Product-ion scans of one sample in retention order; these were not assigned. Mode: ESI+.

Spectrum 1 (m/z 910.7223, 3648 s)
311.293 100
664.442 43
691.712 59
750.408 77
774.747 63
780.368 42
854.594 42
875.730 43
892.805 78
893.716 59

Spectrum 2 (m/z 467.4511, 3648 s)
183.224 6
200.240 6
211.227 6
256.259 9
377.426 18
395.422 59
407.461 9
413.440 10
431.528 7
449.457 100

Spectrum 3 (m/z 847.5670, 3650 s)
184.075 100
185.079 10
198.199 4
219.175 7
288.152 4
297.980 4
311.301 5
347.220 4
581.242 6
688.240 4

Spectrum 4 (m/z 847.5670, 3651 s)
184.084 27
575.421 26
576.578 30
637.381 100
791.524 43
792.499 30
815.647 41
828.828 20
829.761 83
830.690 37

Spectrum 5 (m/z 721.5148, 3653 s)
184.074 100
185.117 22
311.353 12
336.377 13
371.147 14
437.402 16
465.546 19
661.581 16
665.510 21
703.627 23

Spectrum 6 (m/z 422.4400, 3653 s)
158.140 100
247.260 12
254.235 15
268.338 16
296.360 8
338.358 11
366.373 8
394.257 12
404.448 27
405.442 12

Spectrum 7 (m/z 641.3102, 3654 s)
267.233 42
339.332 8
340.040 18
355.393 3
387.277 3
388.294 5
584.488 6
585.404 4
622.681 10
624.149 100

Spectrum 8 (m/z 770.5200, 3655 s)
125.001 2
184.075 65
185.079 9
186.080 3
205.161 54
219.177 61
334.180 11
551.368 2
552.349 27
770.520 100

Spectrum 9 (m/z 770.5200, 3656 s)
184.014 32
203.128 6
205.116 9
219.159 72
334.152 23
551.500 8
552.422 100
629.630 53
714.448 11
753.660 6

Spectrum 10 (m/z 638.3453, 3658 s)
337.027 4
393.090 8
394.094 7
469.220 3
470.223 7
525.184 10
526.188 31
526.284 10
581.247 11
582.252 100

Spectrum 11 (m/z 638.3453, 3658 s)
526.364 5
581.350 19
582.364 100
583.288 3
620.850 7
621.552 21

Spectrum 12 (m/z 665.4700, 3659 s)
552.452 7
553.392 16
607.657 3
608.580 30
609.446 100
610.152 5

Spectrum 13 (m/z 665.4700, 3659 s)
552.398 7
553.345 14
607.660 3
608.507 25
609.426 100
610.187 4

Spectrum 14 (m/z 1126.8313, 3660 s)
488.687 47
676.481 45
683.617 50
694.458 82
703.175 56
710.903 44
936.591 92
977.766 37
1067.825 43
1070.718 100

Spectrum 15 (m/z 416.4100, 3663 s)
147.031 5
164.986 6
211.072 4
215.063 2
223.086 3
229.068 3
279.139 4
305.042 11
361.050 100
387.200 11

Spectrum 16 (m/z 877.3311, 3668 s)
577.686 14
578.686 10
603.650 8
611.687 36
727.481 12
765.462 10
821.535 100
845.708 22
859.721 30
860.616 18

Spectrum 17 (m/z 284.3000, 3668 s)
102.102 3
128.166 5
156.158 3
164.166 2
213.234 4
227.259 3
247.285 6
248.252 21
249.253 46
267.302 100

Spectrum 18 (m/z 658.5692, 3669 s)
163.062 4
181.073 2
185.084 2
237.082 100
238.082 28
239.079 42
311.101 5
312.104 3
313.098 6
376.040 6

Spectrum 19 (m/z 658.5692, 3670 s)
237.132 9
495.430 8
497.433 18
509.465 9
608.285 10
609.198 100
610.164 16
613.420 6
640.747 18
641.669 26

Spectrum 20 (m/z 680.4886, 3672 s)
181.028 14
219.176 19
294.165 13
313.123 11
326.190 11
369.186 100
433.158 33
568.226 10
624.291 66
651.329 11

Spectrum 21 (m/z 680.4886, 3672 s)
219.164 12
294.225 7
369.179 32
433.235 30
595.425 12
623.501 10
624.411 100
651.353 30
662.703 13
663.689 7

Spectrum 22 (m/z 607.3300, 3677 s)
279.092 22
280.100 24
297.047 9
335.173 14
336.175 22
337.176 15
494.234 18
495.257 19
550.337 25
551.346 100

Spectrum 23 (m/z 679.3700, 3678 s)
121.840 5
163.830 4
164.038 4
184.075 100
185.079 10
213.126 4
314.096 4
417.164 6
583.129 5
605.379 4

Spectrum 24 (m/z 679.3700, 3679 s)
184.060 11
255.233 2
311.383 2
417.213 4
525.406 5
567.434 10
607.651 3
623.366 100
661.513 20
662.673 3

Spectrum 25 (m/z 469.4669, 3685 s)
163.128 4
217.266 3
231.263 4
249.255 3
319.305 4
329.174 13
397.435 23
413.130 14
451.479 100
452.426 4

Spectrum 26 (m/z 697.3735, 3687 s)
305.280 20
311.254 8
323.271 100
336.283 7
340.062 29
395.402 16
396.428 15
457.350 9
679.011 7
680.249 85

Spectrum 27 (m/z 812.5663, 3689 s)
184.026 88
185.050 10
627.656 100
671.584 4
752.490 3
753.587 3
777.697 7
793.917 3
794.746 10
795.784 7

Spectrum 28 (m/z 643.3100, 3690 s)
267.265 36
268.294 13
340.091 6
341.078 3
342.079 16
405.267 7
624.851 11
626.190 100
627.103 5

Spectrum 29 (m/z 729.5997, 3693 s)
184.060 100
546.548 3
588.663 3
669.576 5
670.538 21
711.638 18

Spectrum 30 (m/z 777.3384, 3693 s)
165.033 3
184.075 100
185.079 8
297.126 2
353.191 22
476.034 5
477.039 3
665.373 3
721.443 17

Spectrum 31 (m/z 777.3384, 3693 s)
184.032 34
353.265 12
387.323 7
390.263 18
391.321 11
392.350 9
636.594 6
721.535 80
759.340 100
760.352 7

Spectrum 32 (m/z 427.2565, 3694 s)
197.014 31
210.993 25
213.009 34
214.988 29
229.004 78
265.077 49
279.093 20
281.072 43
297.068 23
427.256 100

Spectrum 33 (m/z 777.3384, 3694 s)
183.995 28
353.189 11
388.376 8
390.283 22
391.284 10
392.272 10
636.579 12
721.449 81
759.293 100
760.448 9

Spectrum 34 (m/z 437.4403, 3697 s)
282.286 6
347.315 7
353.377 6
365.339 13
381.237 10
383.403 36
401.420 34
402.424 16
419.415 100
420.439 29

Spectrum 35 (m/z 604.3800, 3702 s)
222.985 25
241.136 28
279.086 100
297.165 30
335.209 41
343.089 19
353.168 21
399.158 18
493.292 62
549.318 46

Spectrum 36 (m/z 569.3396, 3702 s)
240.986 13
323.065 81
325.081 16
337.081 17
339.061 17
389.149 12
405.144 100
407.160 28
487.224 32
489.239 17

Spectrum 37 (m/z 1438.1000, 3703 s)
706.571 76
720.671 14
732.564 100
733.482 3
746.605 12
889.627 6
915.621 5
1379.082 5

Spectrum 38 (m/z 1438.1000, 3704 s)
705.901 5
706.630 85
720.666 12
732.616 100
733.660 2
746.729 15
889.606 5
915.652 5
1379.172 5

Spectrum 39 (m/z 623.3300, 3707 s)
361.127 16
387.145 2
417.160 100
418.072 2
566.341 3
567.319 6

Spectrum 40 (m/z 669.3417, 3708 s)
277.251 8
295.281 66
340.019 24
545.646 7
613.505 6
624.448 9
639.388 16
640.488 14
650.945 14
652.239 100

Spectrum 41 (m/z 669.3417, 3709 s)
277.282 8
295.268 55
340.041 22
545.614 9
613.286 6
624.412 9
639.393 12
640.437 13
650.708 8
652.183 100

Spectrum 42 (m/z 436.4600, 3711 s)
254.217 15
268.234 15
282.249 32
296.272 19
310.308 15
324.283 17
338.363 19
352.332 19
401.431 54
419.459 100

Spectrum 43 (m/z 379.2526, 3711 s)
193.073 10
243.126 16
259.121 41
261.137 64
275.116 6
277.132 19
311.189 54
327.184 9
329.200 100
379.253 43

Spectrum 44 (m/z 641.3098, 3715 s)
249.275 6
267.335 69
340.076 29
622.490 8
623.752 35
624.425 100

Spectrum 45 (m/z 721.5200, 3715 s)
184.063 100
185.091 16
307.311 18
308.265 15
371.143 5
397.224 5
580.696 8
597.577 5
703.751 10
704.725 8

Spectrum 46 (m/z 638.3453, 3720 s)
337.026 4
393.090 10
394.094 6
525.185 8
526.189 26
581.249 12
582.252 100

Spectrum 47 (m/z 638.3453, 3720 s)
526.207 4
565.489 2
581.229 19
582.259 100
583.078 4
619.512 3
620.667 10
621.389 26

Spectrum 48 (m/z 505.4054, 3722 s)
369.294 7
405.497 4
449.455 26
450.292 10
451.506 19
469.548 9
474.309 5
477.547 4
487.522 100
488.385 38

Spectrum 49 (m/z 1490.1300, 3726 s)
706.669 2
732.674 90
746.633 13
758.657 100
772.716 14
783.785 4
915.802 5
941.736 6
1431.165 8

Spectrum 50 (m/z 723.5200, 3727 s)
266.284 2
359.318 29
360.321 33
362.320 5
363.399 4
364.321 100
365.272 78
365.961 3
582.565 2
705.628 30

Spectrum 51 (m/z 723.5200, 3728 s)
267.285 2
359.313 27
360.326 30
362.315 5
363.408 3
364.312 100
365.305 78
664.529 2
667.456 2
705.644 30

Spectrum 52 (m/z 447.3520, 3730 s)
85.089 24
99.105 18
141.086 80
148.975 7
289.091 100
289.841 2
307.231 36
429.447 5
430.465 2

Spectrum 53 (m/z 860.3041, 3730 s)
184.075 45
185.079 6
314.309 100
608.020 3
860.305 84

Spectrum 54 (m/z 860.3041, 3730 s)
184.030 33
185.121 8
314.313 100
315.351 13
608.078 32
620.073 6
650.293 3
664.144 4
776.461 3
804.440 5

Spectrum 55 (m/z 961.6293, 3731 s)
309.232 28
314.390 18
395.399 31
446.370 19
609.620 17
720.214 33
905.622 100
916.787 26
943.866 42
944.770 26

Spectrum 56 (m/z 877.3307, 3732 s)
653.263 6
709.327 29
765.392 63
821.455 100

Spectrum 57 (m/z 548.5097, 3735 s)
265.293 7
281.308 9
282.297 57
283.295 5
284.304 33
310.354 7
419.464 7
475.384 100
530.605 52
531.532 38

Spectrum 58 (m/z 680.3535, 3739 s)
181.028 4
219.177 7
294.165 5
313.123 3
326.192 4
369.187 29
433.159 10
624.292 24
651.329 3
680.355 100

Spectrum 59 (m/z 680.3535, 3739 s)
219.123 15
248.171 5
294.117 12
369.180 47
433.159 50
474.261 9
595.287 21
624.308 79
651.350 49
680.357 100

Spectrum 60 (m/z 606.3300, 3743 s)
223.054 9
241.065 7
279.117 51
280.120 33
297.128 9
298.131 6
335.181 6
336.184 7
494.198 6
606.325 100

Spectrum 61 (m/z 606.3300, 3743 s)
271.229 30
272.208 39
279.111 81
280.113 33
335.179 82
336.192 86
493.223 41
494.255 31
549.366 43
550.322 100

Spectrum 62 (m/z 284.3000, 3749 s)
153.197 3
185.136 4
200.183 5
228.264 3
247.298 4
248.254 31
249.276 56
256.229 3
266.258 55
267.262 100

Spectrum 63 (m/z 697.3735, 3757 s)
264.266 12
283.196 7
305.302 27
311.351 19
323.310 100
340.021 31
516.658 11
641.419 9
679.794 38
680.438 73

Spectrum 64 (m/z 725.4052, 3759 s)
333.338 26
340.070 26
351.380 100
362.448 8
364.324 20
365.309 16
584.665 16
669.427 9
707.509 24
708.388 55

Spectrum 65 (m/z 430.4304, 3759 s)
98.985 100
149.047 2
208.955 21
210.952 11
311.297 8
342.021 3
360.033 8
361.031 2

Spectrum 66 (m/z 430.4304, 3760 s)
209.033 13
311.376 21
318.926 76
320.066 8
320.968 100
341.196 9
342.165 22
343.155 10
412.411 21
413.412 19

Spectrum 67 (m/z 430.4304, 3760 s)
208.949 10
311.313 30
318.882 60
320.025 12
320.889 100
341.127 16
342.055 40
343.066 24
412.374 21
413.476 39

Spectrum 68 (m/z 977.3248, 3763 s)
281.248 61
282.125 28
309.324 100
494.294 25
691.301 48
919.465 56
921.483 51
959.374 55
960.082 34
960.806 28

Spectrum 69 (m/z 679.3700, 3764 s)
108.888 4
142.909 4
184.075 100
185.078 18
269.104 4
325.865 5
412.470 6
538.903 5
602.710 4
673.273 5

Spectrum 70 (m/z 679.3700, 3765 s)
183.987 78
409.084 18
423.391 17
437.504 20
538.520 32
607.593 42
623.457 40
660.934 34
661.652 100
662.503 56

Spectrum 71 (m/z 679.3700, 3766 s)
184.075 97
423.476 31
465.566 24
473.327 26
538.589 50
607.718 26
623.421 59
660.753 45
661.686 100
662.638 37

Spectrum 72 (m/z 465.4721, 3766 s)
125.134 2
357.379 3
373.379 5
375.338 15
391.417 16
393.351 26
411.426 100
429.464 5
447.434 30
465.466 12

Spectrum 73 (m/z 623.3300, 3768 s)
117.011 100
165.033 18
215.086 15
323.180 15
353.191 29
361.101 50
387.153 20
417.164 86
434.162 14
623.326 45

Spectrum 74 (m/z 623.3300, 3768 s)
361.103 16
387.176 2
417.171 100
418.054 2
434.192 2
511.241 2
566.324 3
567.293 7

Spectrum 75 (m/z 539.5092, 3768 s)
255.254 16
281.297 15
282.282 52
283.285 100
284.289 36
299.308 22
300.312 56
301.316 20
311.317 16
483.213 13

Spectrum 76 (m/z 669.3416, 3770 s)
277.286 10
295.281 98
311.311 6
339.996 41
613.384 8
624.508 14
640.395 6
650.858 22
651.861 71
652.522 100

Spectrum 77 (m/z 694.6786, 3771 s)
184.076 24
206.060 15
268.112 16
324.176 100
326.192 34
412.228 14
424.229 47
442.239 10
476.202 17
488.201 24

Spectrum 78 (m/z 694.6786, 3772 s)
268.231 16
324.209 86
325.243 16
326.300 20
424.265 69
476.253 100
488.254 82
638.450 36
676.501 56
677.568 47

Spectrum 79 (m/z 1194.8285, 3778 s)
563.309 23
619.368 27
675.435 43
729.271 78
731.490 66
785.323 100
787.567 14
841.271 96
897.383 50
899.641 12

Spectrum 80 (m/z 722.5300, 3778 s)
184.075 100
185.079 25
186.080 10

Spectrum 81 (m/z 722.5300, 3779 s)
184.073 100
185.044 32
186.091 13
309.367 4
359.378 5
362.281 3
364.324 23
663.515 10
704.639 11
705.708 6

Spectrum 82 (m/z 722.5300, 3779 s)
184.078 100
185.069 27
186.068 16
359.364 10
362.376 4
364.293 25
663.624 14
667.253 2
704.744 6
705.742 6

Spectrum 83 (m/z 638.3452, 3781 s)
269.251 2
283.264 3
315.141 3
337.025 3
393.091 7
394.093 6
525.183 8
526.189 26
581.249 14
582.252 100

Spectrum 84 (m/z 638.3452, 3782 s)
339.387 3
340.423 3
353.380 2
526.207 3
581.313 18
582.288 100
619.606 3
620.850 10
621.465 27

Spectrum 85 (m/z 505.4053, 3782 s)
281.195 7
283.122 7
415.457 10
417.228 9
431.407 9
433.472 35
450.216 11
474.306 8
487.458 100
488.329 37

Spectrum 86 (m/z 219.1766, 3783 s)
111.067 13
135.114 21
141.023 70
145.066 10
159.088 9
161.182 10
163.192 28
175.168 4
201.140 16
203.228 100

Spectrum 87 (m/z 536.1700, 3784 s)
149.047 48
167.057 24
254.251 51
271.277 20
280.267 20
281.054 39
299.065 100
308.298 47
344.980 24
415.041 40

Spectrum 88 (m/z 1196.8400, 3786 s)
219.176 65
563.233 65
564.236 100
565.240 54
620.300 72
621.304 38
676.363 73
677.366 48
732.426 75
733.429 66

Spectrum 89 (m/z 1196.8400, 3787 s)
729.198 47
730.290 69
731.362 65
732.497 56
785.327 54
786.351 100
787.375 59
841.565 44
842.450 80
843.419 61

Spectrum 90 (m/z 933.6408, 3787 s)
177.024 16
281.251 38
309.280 29
310.285 28
369.188 19
389.188 14
412.436 14
468.367 13
821.446 26
877.516 100

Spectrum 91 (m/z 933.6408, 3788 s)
309.305 5
310.264 6
518.153 7
547.488 8
726.616 4
821.568 4
877.616 100
878.504 4
915.726 6
933.627 74

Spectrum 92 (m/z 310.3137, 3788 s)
142.122 3
149.132 4
170.142 4
191.211 3
198.236 4
226.186 6
240.287 4
275.261 42
292.346 4
293.327 100

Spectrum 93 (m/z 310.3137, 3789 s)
177.210 2
198.231 2
219.114 2
292.331 4
293.272 42
293.947 2
310.313 100

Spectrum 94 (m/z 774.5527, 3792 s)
184.067 5
292.288 2
385.320 35
390.293 100
390.929 5
435.434 3
508.213 2
633.585 5
756.549 16

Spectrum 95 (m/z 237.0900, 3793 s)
116.969 100
134.980 13
152.991 4
195.038 74

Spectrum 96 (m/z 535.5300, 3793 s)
149.047 19
253.267 19
254.251 86
271.277 33
280.267 43
282.282 44
299.065 43
307.314 21
308.298 100
325.325 31

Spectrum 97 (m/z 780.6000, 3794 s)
184.044 100
364.289 7
392.322 8
417.401 4
597.601 6
639.598 64
721.543 33
724.505 4
762.688 6
763.741 7

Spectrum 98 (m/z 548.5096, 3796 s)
265.308 10
281.322 13
282.292 100
284.316 72
292.315 9
306.309 9
419.402 10
475.481 93
530.651 93
531.572 56

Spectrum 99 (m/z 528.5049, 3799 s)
115.023 13
387.305 5
419.453 5
420.461 9
423.429 25
451.511 100
456.403 7
509.525 5
510.552 23
511.465 25

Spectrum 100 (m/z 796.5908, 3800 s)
184.041 100
523.632 3
654.687 3
655.637 66
701.443 4
737.554 4
753.545 18
761.477 5
778.771 5
779.801 12

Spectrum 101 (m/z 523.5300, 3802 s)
254.251 22
267.283 26
268.267 99
271.278 11
281.299 26
282.282 100
285.293 48
296.298 22
299.309 50
313.325 11

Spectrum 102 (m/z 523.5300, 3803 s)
267.290 92
268.253 19
281.291 100
282.248 18
285.273 31
295.281 24
299.271 34
450.470 36
451.445 20
505.530 39

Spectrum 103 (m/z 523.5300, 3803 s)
253.310 18
267.319 94
268.289 19
281.314 100
282.267 20
285.291 30
295.327 25
299.322 34
450.476 34
505.547 38

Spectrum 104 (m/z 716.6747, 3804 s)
184.038 100
385.051 4
435.407 38
510.430 4
575.571 84
609.412 12
627.334 3
639.354 4
698.693 11
699.660 6

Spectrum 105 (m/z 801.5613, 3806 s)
184.051 9
203.132 8
219.171 100
504.043 2
560.343 3
660.761 3
728.642 6
783.010 3
784.031 13
784.681 22

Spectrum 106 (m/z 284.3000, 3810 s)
87.971 4
102.126 4
178.176 4
196.251 4
213.177 3
247.181 4
248.260 30
249.308 46
266.216 51
267.247 100

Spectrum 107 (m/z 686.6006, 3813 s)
413.323 27
427.394 17
429.117 42
430.152 43
431.129 100
441.398 16
523.551 77
537.598 37
668.706 34
669.693 18

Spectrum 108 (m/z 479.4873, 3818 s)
387.433 5
389.426 7
405.454 18
407.438 18
425.447 100
426.079 4
461.484 5

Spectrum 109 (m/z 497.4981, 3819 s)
407.494 2
424.809 2
425.447 27
440.280 5
441.226 20
479.517 100
480.491 13

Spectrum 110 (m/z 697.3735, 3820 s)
283.220 29
284.199 14
305.239 21
311.329 7
323.289 100
339.965 24
445.385 6
678.551 9
679.546 30
680.334 76

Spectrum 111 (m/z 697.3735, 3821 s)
283.245 31
284.287 11
305.248 22
311.361 8
323.338 98
340.033 30
445.389 4
641.409 7
678.821 8
680.243 100

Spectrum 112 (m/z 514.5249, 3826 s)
174.151 5
179.935 3
255.015 2
270.859 2
309.053 16
311.088 6
365.116 100
367.150 40
403.095 15
459.159 63

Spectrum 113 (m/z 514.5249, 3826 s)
284.279 3
349.062 31
365.080 72
367.159 3
406.479 4
454.157 3
459.196 100
479.484 6
496.536 10
497.559 19

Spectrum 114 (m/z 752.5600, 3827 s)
364.266 57
365.262 63
366.261 33
388.297 32
389.328 27
390.295 66
391.282 100
392.277 65
611.532 43
734.628 60

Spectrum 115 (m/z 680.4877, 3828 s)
181.028 45
219.176 23
256.112 16
283.113 8
283.149 11
294.164 14
313.123 13
369.186 100
433.158 29
624.292 30

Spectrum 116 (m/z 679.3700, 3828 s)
109.102 9
184.075 100
185.078 14
247.085 5
267.748 6
310.282 7
369.878 5
461.470 5
465.949 7
561.224 7

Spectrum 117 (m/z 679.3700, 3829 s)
184.024 49
309.263 15
322.014 20
323.237 30
589.597 21
607.513 34
623.312 69
660.672 19
661.637 100
662.431 35

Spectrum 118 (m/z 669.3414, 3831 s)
277.247 8
295.292 67
311.367 4
340.011 31
624.493 3
639.450 3
650.366 5
650.971 3
652.230 100
653.041 3

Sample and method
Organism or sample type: Mus musculus
Mass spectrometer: LTQ Orbitrap Velos
Preparation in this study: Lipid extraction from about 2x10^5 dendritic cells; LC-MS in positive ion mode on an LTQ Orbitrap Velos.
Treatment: mock inoculum
Material: dendritic cells
Method: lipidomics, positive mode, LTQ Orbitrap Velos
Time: 4 h
Title: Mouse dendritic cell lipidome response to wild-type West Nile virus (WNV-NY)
